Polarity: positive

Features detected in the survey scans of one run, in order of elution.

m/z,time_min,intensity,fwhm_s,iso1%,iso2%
684.196,17.50,2.9e1,8,-,-
661.638,17.50,2.7e1,4,-,-
703.546,17.50,2.6e1,2,-,-
452.387,17.50,1.3e1,4,-,-
359.221,17.50,1.1e1,6,-,-
676.662,17.51,5.5e1,12,-,-
524.503,17.51,4.4e1,3,-,-
600.542,17.51,3.5e1,8,-,-
670.624,17.51,3.2e1,6,-,-
509.467,17.51,2.3e1,3,-,-
638.634,17.52,6.3e1,4,-,-
481.450,17.52,1.2e1,8,-,-
589.529,17.53,4.5e1,7,-,-
603.544,17.53,4.1e1,10,-,-
563.511,17.53,4.0e1,7,-,-
546.493,17.53,3.5e1,8,-,-
673.632,17.53,2.5e1,6,-,-
112.090,17.53,2.2e1,4,-,-
649.458,17.53,1.7e1,4,-,-
415.294,17.53,1.6e1,3,-,-
750.517,17.54,6.2e1,10,-,-
605.577,17.54,4.6e1,5,-,-
692.694,17.54,3.7e1,8,-,-
706.708,17.54,3.2e1,4,-,-
521.473,17.54,2.7e1,4,-,-
508.481,17.54,2.6e1,2,-,-
612.635,17.54,2.6e1,7,-,-
273.160,17.54,2.2e1,5,-,-
543.431,17.54,1.9e1,6,-,-
170.095,17.54,1.3e1,5,-,-
563.523,17.55,4.2e1,13,-,-
581.580,17.55,3.9e1,4,-,-
591.553,17.55,3.7e1,4,-,-
694.696,17.55,2.5e1,4,-,-
514.532,17.55,1.9e1,6,-,-
394.355,17.55,1.5e1,5,-,-
486.500,17.55,1.1e1,4,-,-
624.633,17.56,6.1e1,2,-,-
182.190,17.56,5.5e1,10,-,-
630.588,17.56,5.1e1,7,-,-
562.523,17.56,5.0e1,9,-,-
658.610,17.56,4.9e1,5,-,-
621.610,17.56,3.8e1,5,-,-
587.507,17.56,3.7e1,9,-,-
522.497,17.56,3.5e1,15,-,-
510.493,17.56,3.1e1,3,-,-
621.438,17.56,2.6e1,3,-,-
528.539,17.56,1.7e1,6,-,-
182.186,17.56,4.7e1,7,-,-
339.346,17.56,2.6e1,5,-,-
677.680,17.56,2.6e1,4,-,-
366.323,17.56,1.9e1,5,-,-
524.502,17.57,4.8e1,5,-,-
708.707,17.57,2.9e1,5,-,-
619.415,17.57,2.5e1,4,-,-
226.948,17.57,2.4e1,4,-,-
677.442,17.57,1.6e1,4,-,-
607.588,17.58,4.8e1,9,-,-
629.557,17.58,3.2e1,7,-,-
637.647,17.58,3.1e1,3,-,-
716.692,17.58,3.1e1,2,-,-
445.303,17.58,3.1e1,6,-,-
128.144,17.58,2.5e1,3,-,-
745.579,17.58,2.1e1,4,-,-
533.483,17.58,1.9e1,4,-,-
102.128,17.59,4.9e1,15,-,-
532.474,17.59,2.4e1,3,-,-
664.452,17.59,2.2e1,3,-,-
355.276,17.59,1.8e1,5,-,-
536.509,17.60,5.1e1,11,-,-
401.285,17.60,4.5e1,26,-,-
443.324,17.60,4.1e1,6,-,-
445.313,17.60,3.7e1,8,-,-
708.489,17.60,3.7e1,4,-,-
399.306,17.60,2.6e1,5,-,-
659.632,17.60,2.1e1,6,-,-
541.552,17.60,1.7e1,4,-,-
691.514,17.61,4.9e1,4,-,-
429.313,17.61,3.6e1,9,-,-
693.703,17.61,2.8e1,9,-,-
469.923,17.61,1.9e1,2,-,-
401.934,17.61,1.8e1,6,-,-
265.963,17.61,5.5e1,11,-,-
550.519,17.61,5.2e1,3,-,-
145.983,17.61,3.7e1,6,-,-
765.522,17.61,2.5e1,5,-,-
710.618,17.61,2.4e1,6,-,-
478.436,17.61,1.8e1,10,-,-
550.526,17.62,4.9e1,7,-,-
633.600,17.62,3.5e1,3,-,-
712.650,17.62,2.4e1,4,-,-
746.734,17.62,1.8e1,4,-,-
197.971,17.62,1.2e1,6,-,-
708.505,17.63,5.0e1,11,-,-
551.520,17.63,3.3e1,4,-,-
764.531,17.63,2.9e1,7,-,-
520.459,17.63,2.8e1,5,-,-
693.488,17.63,1.8e1,2,-,-
498.897,17.64,1.4e1,4,-,-
624.634,17.65,6.2e1,5,-,-
